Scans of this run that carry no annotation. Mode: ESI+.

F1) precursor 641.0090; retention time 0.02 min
(168.004 25), (470.838 35), (506.005 31), (514.118 27), (522.791 33), (534.019 27), (602.018 100), (603.041 53), (627.730 29)

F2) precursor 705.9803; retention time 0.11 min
(229.124 3), (442.870 4), (520.012 3), (562.016 3), (602.018 6), (603.023 3), (622.028 9), (644.007 100), (645.016 21), (705.982 12)

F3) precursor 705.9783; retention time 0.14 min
(404.112 4), (405.020 5), (602.015 14), (622.028 7), (644.011 100), (645.020 17), (685.988 10), (687.022 4), (697.997 4), (705.977 22)

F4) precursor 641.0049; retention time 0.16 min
(285.963 19), (308.084 23), (409.215 22), (436.077 16), (518.001 21), (521.979 17), (523.038 16), (582.021 16), (602.026 100), (603.023 37)

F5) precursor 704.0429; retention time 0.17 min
(82.944 4), (84.080 5), (284.942 4), (374.821 4), (538.751 4), (602.017 12), (643.898 5), (644.008 100), (645.006 31), (646.028 7)

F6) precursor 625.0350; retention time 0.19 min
(393.969 3), (413.975 2), (455.987 3), (475.995 3), (477.989 5), (540.006 13), (541.008 3), (558.018 4), (622.030 100), (623.034 29)

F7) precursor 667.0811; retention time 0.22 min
(191.077 100), (219.078 10), (259.064 10), (327.058 32), (359.164 15), (427.158 8), (505.243 8), (621.922 26), (622.037 100), (623.036 15)

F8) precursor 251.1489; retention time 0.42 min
(93.042 7), (110.069 100), (111.073 5), (166.058 6), (167.117 7), (178.132 29), (194.126 10), (195.110 22), (234.126 5), (251.148 21)

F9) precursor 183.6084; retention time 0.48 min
(83.059 17), (86.094 4), (93.043 16), (94.051 3), (110.069 100), (111.073 6), (116.070 4), (118.982 2), (123.046 4), (136.047 3)

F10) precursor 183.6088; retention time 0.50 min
(81.045 3), (83.057 11), (86.094 4), (93.042 11), (94.049 2), (110.069 100), (111.075 6), (116.067 6), (119.044 3)

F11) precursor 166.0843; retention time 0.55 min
(77.037 6), (91.053 9), (93.066 8), (102.049 2), (103.051 100), (104.056 11), (118.063 3), (119.069 4), (120.078 97), (121.082 13)

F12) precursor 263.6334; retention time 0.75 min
(84.043 13), (110.069 100), (111.073 10), (138.063 6), (156.074 5), (181.114 6), (223.159 8), (227.113 24), (228.112 8), (245.138 6)

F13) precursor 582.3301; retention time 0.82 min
(84.078 9), (129.071 19), (129.101 100), (130.105 10), (215.136 42), (216.133 9), (240.099 15), (240.131 19), (343.232 12), (564.309 8)

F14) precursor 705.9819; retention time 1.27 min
(84.082 5), (500.114 5), (575.926 4), (582.013 4), (602.021 10), (622.032 9), (644.010 100), (645.019 18), (646.031 7), (705.976 24)

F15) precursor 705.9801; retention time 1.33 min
(342.107 5), (513.028 6), (543.010 6), (602.032 20), (604.030 5), (622.036 9), (644.008 100), (645.018 19), (685.975 7), (705.979 34)

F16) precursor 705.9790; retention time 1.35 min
(84.957 7), (360.672 4), (370.789 4), (455.981 4), (466.776 5), (602.021 13), (622.024 7), (644.011 100), (645.019 14), (705.979 24)

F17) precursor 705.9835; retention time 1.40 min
(84.958 8), (249.078 6), (521.953 6), (586.129 6), (602.012 14), (642.085 7), (644.010 100), (645.019 17), (685.967 6), (705.980 25)

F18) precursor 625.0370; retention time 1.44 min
(393.971 3), (413.975 2), (455.989 2), (475.993 3), (477.989 5), (540.005 11), (541.009 3), (558.018 4), (622.029 100), (623.032 29)

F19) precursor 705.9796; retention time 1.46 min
(229.029 6), (336.969 7), (378.136 6), (602.033 9), (622.023 6), (644.009 100), (645.015 21), (646.003 5), (686.975 7), (705.983 23)

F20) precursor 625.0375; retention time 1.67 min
(393.971 3), (413.974 2), (455.988 3), (475.994 3), (477.988 6), (540.007 12), (541.011 3), (558.017 4), (622.028 100), (623.032 31)

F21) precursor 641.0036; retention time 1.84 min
(247.958 27), (271.026 27), (275.098 34), (392.958 37), (504.000 27), (526.116 28), (540.005 42), (542.003 34), (602.027 100), (639.259 30)

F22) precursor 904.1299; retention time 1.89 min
(283.102 16), (284.125 7), (485.857 3), (644.010 100), (644.915 3), (645.014 20), (646.021 3), (705.984 5), (710.882 3), (748.740 3)

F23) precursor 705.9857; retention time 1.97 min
(84.079 17), (320.747 6), (538.995 6), (585.788 5), (602.019 12), (644.006 100), (645.010 12), (669.943 6), (686.970 6), (705.980 49)

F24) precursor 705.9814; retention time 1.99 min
(232.986 6), (484.824 5), (589.184 5), (602.027 12), (622.016 8), (644.010 100), (645.008 9), (659.984 7), (703.297 5), (705.979 20)

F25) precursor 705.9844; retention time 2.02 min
(176.060 5), (443.140 6), (582.025 5), (601.976 6), (602.017 7), (622.023 7), (644.010 100), (645.012 18), (685.967 7), (705.976 30)

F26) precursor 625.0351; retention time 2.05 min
(393.969 3), (413.978 2), (455.985 3), (475.995 3), (477.988 5), (540.006 14), (541.007 3), (558.018 4), (622.029 100), (623.032 30)

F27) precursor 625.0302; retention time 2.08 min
(393.969 2), (455.987 2), (475.992 2), (477.989 4), (540.005 11), (541.010 2), (558.016 4), (622.028 100), (623.033 29)

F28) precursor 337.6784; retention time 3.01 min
(130.048 53), (136.075 47), (143.117 61), (144.118 13), (147.075 86), (171.110 13), (227.099 28), (233.127 83), (244.126 100), (261.123 14)

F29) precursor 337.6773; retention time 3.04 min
(115.088 13), (130.046 44), (136.074 64), (143.115 44), (147.074 72), (227.098 19), (233.130 69), (244.127 100), (245.127 11), (261.127 12)

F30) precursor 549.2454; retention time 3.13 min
(195.076 30), (226.080 27), (229.152 100), (241.080 33), (243.103 14), (244.093 28), (258.103 18), (339.200 15), (369.138 16), (483.183 20)

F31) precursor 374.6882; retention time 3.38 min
(104.052 14), (129.101 15), (130.084 30), (147.109 20), (167.079 67), (185.089 30), (217.132 42), (226.153 17), (233.094 29), (244.162 100)

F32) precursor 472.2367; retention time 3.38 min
(141.100 5), (153.064 6), (171.075 38), (183.145 6), (186.129 5), (219.081 21), (229.153 100), (247.073 7), (272.167 4), (284.121 8)

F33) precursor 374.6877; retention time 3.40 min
(129.100 28), (130.086 14), (147.112 28), (167.081 83), (185.090 48), (217.132 36), (226.155 22), (233.093 16), (244.164 100), (245.165 14)

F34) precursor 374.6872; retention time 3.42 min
(122.058 18), (129.100 19), (130.086 19), (147.110 46), (167.079 100), (185.091 47), (217.133 27), (218.136 12), (233.096 11), (244.164 77)

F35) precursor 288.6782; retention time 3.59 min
(93.041 11), (110.069 100), (116.070 19), (125.070 9), (178.131 56), (179.139 10), (206.130 10), (223.156 44), (234.120 8), (251.150 18)

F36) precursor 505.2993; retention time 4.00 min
(86.092 15), (136.073 15), (183.145 7), (229.153 100), (230.159 27), (249.159 28), (269.108 8), (290.968 6), (330.182 7), (496.872 7)

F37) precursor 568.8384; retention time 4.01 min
(133.062 6), (213.085 19), (226.116 39), (230.112 100), (231.117 11), (243.134 8), (339.199 23), (340.201 8), (468.241 29), (469.244 8)

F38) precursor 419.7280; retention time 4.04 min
(155.079 100), (183.147 35), (217.131 68), (230.111 34), (240.172 19), (245.128 21), (252.130 28), (337.220 34), (365.215 33), (399.198 21)

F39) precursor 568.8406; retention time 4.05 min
(213.085 26), (226.117 51), (230.112 100), (231.115 12), (284.124 14), (329.183 13), (330.184 14), (339.201 25), (359.189 13), (468.241 37)

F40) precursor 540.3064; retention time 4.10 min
(169.133 12), (200.137 65), (215.137 100), (216.137 20), (228.131 10), (391.232 15), (409.246 19), (426.270 9), (519.302 10), (537.297 18)

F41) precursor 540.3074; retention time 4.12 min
(183.111 15), (183.149 16), (200.137 57), (211.140 11), (215.136 100), (216.137 8), (308.193 13), (391.230 19), (409.244 18), (537.302 9)

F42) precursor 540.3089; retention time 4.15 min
(141.108 18), (155.118 19), (183.116 15), (183.152 22), (200.110 22), (200.137 44), (201.146 14), (215.109 16), (215.140 100), (308.193 15)

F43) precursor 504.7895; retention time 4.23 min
(115.083 14), (197.127 19), (198.122 14), (213.085 38), (226.116 66), (230.112 100), (231.115 15), (325.184 15), (339.201 24), (468.244 35)

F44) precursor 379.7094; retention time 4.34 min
(143.116 17), (169.095 19), (183.110 25), (199.106 29), (217.132 100), (227.102 29), (229.118 16), (245.125 53), (268.160 27), (344.175 17)

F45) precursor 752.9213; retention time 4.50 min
(215.137 100), (226.116 19), (316.189 15), (340.159 44), (425.257 12), (426.262 11), (453.242 23), (635.349 12), (638.348 28), (653.361 22)

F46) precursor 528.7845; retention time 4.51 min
(127.083 47), (141.105 14), (155.079 38), (186.126 24), (229.154 100), (230.157 29), (284.121 52), (285.128 13), (369.210 15), (397.209 20)

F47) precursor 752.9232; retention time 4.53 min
(215.139 100), (226.117 34), (294.176 14), (308.197 13), (340.162 71), (453.247 29), (635.363 14), (638.354 24), (639.360 14), (653.356 32)

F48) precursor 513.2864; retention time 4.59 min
(171.145 12), (181.094 15), (209.087 13), (217.135 26), (245.115 100), (246.117 19), (342.182 46), (343.184 12), (427.267 33), (455.261 31)

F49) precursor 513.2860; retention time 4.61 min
(120.079 35), (171.147 25), (195.111 21), (217.133 34), (245.114 100), (342.180 53), (358.209 19), (427.268 21), (455.265 49), (472.291 18)

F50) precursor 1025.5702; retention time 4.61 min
(342.181 8), (455.263 9), (583.322 28), (584.330 8), (781.459 37), (782.463 16), (827.431 100), (828.435 41), (829.442 11), (1025.569 59)

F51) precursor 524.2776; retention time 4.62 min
(171.149 40), (217.136 57), (245.114 100), (246.112 24), (425.210 55), (425.712 37), (455.266 22), (486.279 23), (508.217 22), (508.245 24)

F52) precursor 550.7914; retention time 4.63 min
(133.061 12), (136.073 20), (155.082 18), (183.148 34), (213.087 19), (230.112 100), (263.139 16), (337.221 33), (338.223 17), (365.214 22)

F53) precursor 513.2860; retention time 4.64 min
(120.079 19), (171.147 23), (195.113 14), (217.132 36), (245.113 100), (246.125 15), (342.180 41), (427.270 18), (455.266 40), (472.291 13)

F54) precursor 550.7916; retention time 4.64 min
(136.074 34), (155.080 42), (183.145 25), (213.085 29), (217.131 26), (230.112 100), (231.116 15), (235.142 26), (337.222 40), (365.218 26)

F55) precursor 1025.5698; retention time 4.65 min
(245.117 8), (455.266 11), (583.320 29), (584.327 15), (781.460 47), (782.462 20), (827.432 100), (828.437 45), (829.443 13), (1025.569 73)

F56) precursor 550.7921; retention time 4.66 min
(136.074 24), (155.080 38), (183.148 43), (213.085 28), (217.133 34), (230.112 100), (235.142 20), (252.132 18), (337.223 46), (365.215 24)

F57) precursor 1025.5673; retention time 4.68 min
(373.167 13), (455.263 12), (583.325 25), (584.308 12), (653.396 12), (781.459 60), (782.465 18), (827.430 100), (828.431 52), (1025.569 65)

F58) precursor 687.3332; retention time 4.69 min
(167.078 8), (185.090 8), (212.100 14), (217.081 33), (229.154 100), (230.151 13), (288.114 8), (440.247 17), (516.205 8), (534.219 18)

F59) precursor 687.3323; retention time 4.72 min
(217.081 22), (229.153 100), (230.156 8), (266.112 8), (288.117 13), (309.146 15), (440.248 9), (441.257 9), (534.228 11), (605.259 11)

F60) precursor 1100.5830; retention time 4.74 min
(217.134 12), (337.218 10), (365.223 16), (594.329 61), (595.328 45), (609.337 8), (838.453 29), (839.467 10), (871.468 15), (1100.586 100)

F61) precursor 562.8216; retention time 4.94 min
(171.148 59), (199.107 49), (227.101 100), (229.115 41), (245.128 39), (342.180 57), (344.181 82), (427.272 43), (455.263 82), (472.289 39)

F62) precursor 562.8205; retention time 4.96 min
(171.148 78), (199.105 80), (217.132 48), (227.102 93), (229.117 58), (245.127 70), (342.180 87), (344.182 67), (455.267 100), (472.290 66)

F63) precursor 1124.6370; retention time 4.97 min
(344.180 12), (472.240 10), (583.323 40), (584.326 10), (781.461 59), (782.465 24), (926.499 97), (927.500 53), (928.500 13), (1124.635 100)

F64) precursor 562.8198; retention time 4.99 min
(120.079 52), (171.147 47), (199.108 75), (217.131 48), (227.100 75), (229.115 55), (245.127 75), (342.179 100), (455.267 81), (472.289 47)

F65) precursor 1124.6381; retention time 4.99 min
(344.190 20), (455.264 15), (583.326 44), (584.333 16), (781.462 60), (782.500 20), (926.493 100), (927.506 62), (928.511 18), (928.541 19)

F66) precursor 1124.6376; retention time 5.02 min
(344.177 12), (455.272 11), (583.325 34), (584.327 12), (781.459 49), (782.457 20), (926.505 100), (927.498 56), (928.513 13), (1124.636 75)

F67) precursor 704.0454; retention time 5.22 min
(274.119 6), (408.058 6), (430.073 6), (506.991 6), (601.991 6), (618.374 6), (624.034 7), (644.010 100), (645.021 11), (701.326 6)

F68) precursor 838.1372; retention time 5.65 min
(245.113 100), (340.164 15), (341.156 15), (342.179 22), (455.259 12), (583.306 13), (638.350 12), (644.000 41), (653.357 13), (654.364 11)

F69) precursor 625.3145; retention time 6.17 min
(393.970 3), (413.976 3), (455.987 3), (475.989 2), (477.989 5), (540.006 11), (541.007 4), (558.018 4), (622.028 100), (623.034 28)

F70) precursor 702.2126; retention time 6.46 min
(223.060 41), (225.043 29), (281.048 23), (285.010 21), (299.058 44), (355.069 100), (356.068 26), (359.033 28), (371.095 19), (429.091 21)

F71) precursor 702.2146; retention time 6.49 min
(223.062 41), (281.048 17), (285.008 24), (299.062 42), (341.018 28), (355.069 100), (356.069 33), (359.028 38), (371.102 21), (429.087 27)

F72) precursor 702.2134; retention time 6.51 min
(223.063 44), (281.050 21), (285.008 32), (299.061 37), (341.016 26), (355.068 100), (356.070 33), (359.026 42), (371.101 21), (429.087 22)

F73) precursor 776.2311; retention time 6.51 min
(223.063 23), (225.040 14), (281.052 17), (285.007 16), (299.062 28), (355.068 100), (356.069 32), (357.065 20), (359.028 24), (371.099 22)

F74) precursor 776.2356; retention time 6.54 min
(223.063 42), (285.010 25), (299.061 44), (355.069 100), (356.070 33), (357.065 18), (359.027 41), (360.028 19), (371.100 33), (429.089 19)

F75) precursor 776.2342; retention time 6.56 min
(223.061 29), (297.079 21), (299.060 43), (355.070 100), (356.068 25), (357.065 20), (359.025 25), (360.028 22), (371.099 26), (429.087 31)

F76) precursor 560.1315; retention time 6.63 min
(223.057 25), (224.067 23), (225.058 64), (226.040 24), (227.047 31), (283.047 23), (356.070 22), (357.073 27), (358.064 51), (560.131 100)

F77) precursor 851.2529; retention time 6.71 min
(284.998 17), (299.059 22), (341.015 17), (342.019 17), (355.065 100), (356.072 28), (359.032 17), (371.100 30), (373.098 18), (445.121 22)

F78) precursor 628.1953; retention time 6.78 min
(223.064 34), (225.039 22), (285.006 25), (299.059 29), (300.067 13), (355.070 100), (356.072 35), (357.066 14), (359.020 15), (371.106 37)

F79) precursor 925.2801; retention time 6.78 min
(299.060 27), (355.070 100), (356.073 53), (357.069 22), (359.030 23), (360.019 13), (371.102 62), (429.088 28), (430.094 17), (445.119 16)

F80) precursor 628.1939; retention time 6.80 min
(223.061 54), (225.042 29), (266.997 25), (281.049 25), (285.009 41), (299.060 49), (355.069 100), (356.069 30), (357.065 19), (359.027 22)

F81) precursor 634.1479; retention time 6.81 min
(225.056 67), (226.058 46), (299.069 68), (301.055 68), (343.017 42), (355.072 76), (356.069 65), (357.069 89), (358.072 76), (634.149 100)

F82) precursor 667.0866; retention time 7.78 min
(290.925 2), (369.234 2), (371.968 3), (456.009 3), (540.004 3), (540.988 3), (621.854 6), (622.030 100), (622.124 10), (623.021 19)

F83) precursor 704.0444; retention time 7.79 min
(127.085 7), (339.913 6), (340.395 7), (494.463 6), (601.918 7), (602.039 7), (643.917 6), (644.012 100), (645.009 25), (665.996 6)

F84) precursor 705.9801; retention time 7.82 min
(355.916 6), (432.861 6), (541.465 5), (602.030 10), (622.037 7), (644.012 100), (644.427 5), (645.008 18), (686.004 8), (705.985 25)

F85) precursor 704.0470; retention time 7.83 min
(84.084 9), (315.856 5), (369.888 5), (470.921 4), (479.977 4), (523.092 4), (602.029 10), (644.009 100), (645.007 11), (685.972 9)

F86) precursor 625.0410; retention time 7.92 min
(331.951 2), (393.969 3), (455.987 2), (475.992 3), (477.990 4), (540.004 11), (541.005 3), (558.016 4), (622.028 100), (623.031 28)

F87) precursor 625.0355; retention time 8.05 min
(393.971 3), (455.985 2), (475.995 3), (477.991 5), (540.008 13), (541.007 3), (558.019 3), (622.029 100), (623.032 28)

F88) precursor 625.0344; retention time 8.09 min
(393.971 3), (413.977 2), (455.986 2), (475.994 2), (477.990 5), (540.006 11), (541.007 3), (558.018 4), (622.028 100), (623.032 30)

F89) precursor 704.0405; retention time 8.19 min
(347.031 5), (473.263 5), (486.902 5), (582.021 5), (597.048 5), (602.022 9), (644.011 100), (644.206 5), (645.013 20), (665.964 5)

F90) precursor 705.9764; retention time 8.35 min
(86.091 7), (422.870 7), (599.973 6), (602.020 21), (622.043 10), (632.175 6), (644.011 100), (645.013 24), (646.036 7), (705.977 35)

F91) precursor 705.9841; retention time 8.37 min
(431.026 6), (482.959 8), (489.906 5), (538.010 5), (602.025 13), (622.034 6), (644.009 100), (645.009 14), (685.996 4), (705.982 28)

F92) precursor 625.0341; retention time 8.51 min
(393.970 3), (455.985 3), (475.993 3), (477.991 4), (540.006 12), (541.011 3), (558.016 4), (622.029 100), (623.031 30)

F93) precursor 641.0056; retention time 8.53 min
(125.992 33), (245.750 31), (312.850 27), (359.244 45), (371.168 30), (435.089 35), (454.097 27), (459.247 28), (470.010 29), (602.013 100)

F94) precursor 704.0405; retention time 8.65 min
(167.997 5), (352.979 5), (503.978 5), (510.847 6), (562.032 5), (602.013 10), (622.024 8), (644.008 100), (645.009 28), (685.972 6)

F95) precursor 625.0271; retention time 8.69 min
(393.970 3), (415.969 2), (475.993 2), (477.991 5), (540.005 12), (541.007 3), (558.016 4), (622.029 100), (623.033 30)

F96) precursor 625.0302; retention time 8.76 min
(393.970 3), (415.972 2), (455.989 3), (475.992 3), (477.988 4), (540.005 11), (541.009 3), (558.015 5), (622.029 100), (623.031 29)

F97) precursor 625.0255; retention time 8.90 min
(393.971 3), (455.990 3), (475.988 3), (477.989 5), (540.006 11), (541.008 3), (558.015 4), (622.028 100), (623.032 30)

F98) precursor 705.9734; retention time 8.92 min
(312.813 5), (541.014 9), (546.901 5), (602.017 11), (603.029 5), (622.034 7), (644.009 100), (645.013 18), (685.976 7), (705.980 31)

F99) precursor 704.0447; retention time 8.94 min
(84.080 8), (84.963 7), (129.104 6), (386.978 6), (401.823 5), (602.024 11), (622.036 8), (623.009 6), (644.012 100), (645.016 14)

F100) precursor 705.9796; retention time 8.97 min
(270.006 5), (289.058 4), (500.170 5), (534.917 4), (602.016 6), (622.028 8), (644.012 100), (645.002 17), (685.972 7), (705.981 11)

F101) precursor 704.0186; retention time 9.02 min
(231.006 5), (601.999 22), (643.989 100), (644.986 20)

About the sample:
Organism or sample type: Staphylococcus aureus
Mass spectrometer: impact
Run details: method: positive polarity, MS2; time: 3.5 h; strain: LAC; medium: CA-MHB
Data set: U01 Untargeted tandem-MS-based metabolomics of multiple Staphylococcus aureus strains
MassIVE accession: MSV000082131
